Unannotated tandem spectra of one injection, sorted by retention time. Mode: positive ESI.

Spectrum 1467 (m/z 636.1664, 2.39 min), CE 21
(120.1233 78)
(197.9101 79)
(231.0443 92)
(294.6956 100)
(335.8479 78)
(380.7395 87)
(452.9879 87)
(539.1212 99)

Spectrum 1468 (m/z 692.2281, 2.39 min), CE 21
(78.0986 66)
(131.9660 65)
(149.1105 68)
(202.0899 100)
(281.7787 74)
(333.0398 64)
(445.9785 68)
(457.5465 61)

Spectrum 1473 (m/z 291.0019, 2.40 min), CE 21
(57.9642 8)
(80.9478 21)
(178.0304 9)
(202.0898 14)
(246.9747 8)
(249.1853 11)
(260.0190 8)
(276.9859 73)
(279.0372 8)
(291.0018 100)

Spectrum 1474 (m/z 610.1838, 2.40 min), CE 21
(73.0469 8)
(149.0451 9)
(221.0861 8)
(239.0956 13)
(281.0510 11)
(355.0696 75)
(415.0393 7)
(490.1626 7)
(576.5322 8)
(610.1836 100)

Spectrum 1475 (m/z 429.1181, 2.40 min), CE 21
(80.9479 11)
(86.1164 6)
(98.9841 7)
(253.9968 6)
(315.7515 6)
(341.0177 8)
(359.0280 19)
(385.0925 18)
(411.0982 6)
(429.1178 100)

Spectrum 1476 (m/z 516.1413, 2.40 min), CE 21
(59.9394 77)
(147.9501 76)
(153.0483 84)
(163.0966 100)
(241.1453 82)
(468.2552 89)
(497.1744 94)

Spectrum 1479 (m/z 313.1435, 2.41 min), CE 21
(51.9766 47)
(80.9479 49)
(82.9451 100)
(133.1358 44)
(150.0003 48)
(163.8518 49)
(205.1006 53)
(281.0502 48)
(299.0630 73)
(303.7672 51)

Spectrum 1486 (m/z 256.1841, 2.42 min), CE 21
(80.9478 3)
(82.9449 4)
(194.0091 12)
(198.8626 2)
(256.1842 100)

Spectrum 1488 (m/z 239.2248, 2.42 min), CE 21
(68.0228 7)
(102.1276 100)
(193.1230 8)
(220.9093 7)
(221.1168 13)
(225.0421 9)

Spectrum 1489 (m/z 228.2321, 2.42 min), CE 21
(175.1482 13)
(203.0851 30)
(212.1691 6)
(216.0400 10)
(228.2321 100)

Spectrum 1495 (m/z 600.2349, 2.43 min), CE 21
(236.8903 87)
(303.8704 100)
(397.4604 88)
(414.9884 94)
(541.3250 97)

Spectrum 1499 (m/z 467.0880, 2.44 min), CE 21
(80.0078 10)
(92.1275 10)
(123.0387 11)
(141.0746 10)
(204.0307 9)
(269.7487 10)
(318.9424 12)
(379.0002 30)
(393.0150 100)
(411.0267 37)

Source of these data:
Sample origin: Homo sapiens; human cytomegalovirus
Instrument: Thermo Orbitrap Exploris 240
Preparation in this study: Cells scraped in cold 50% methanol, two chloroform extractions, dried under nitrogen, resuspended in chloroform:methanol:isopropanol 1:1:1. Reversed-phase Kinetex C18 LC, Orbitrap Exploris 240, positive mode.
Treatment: HCMV infection with vehicle (water)
Method: positive mode, reversed phase C18
Strain: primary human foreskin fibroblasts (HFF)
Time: 72 hours post infection
Material: cultured primary fibroblast cells
Data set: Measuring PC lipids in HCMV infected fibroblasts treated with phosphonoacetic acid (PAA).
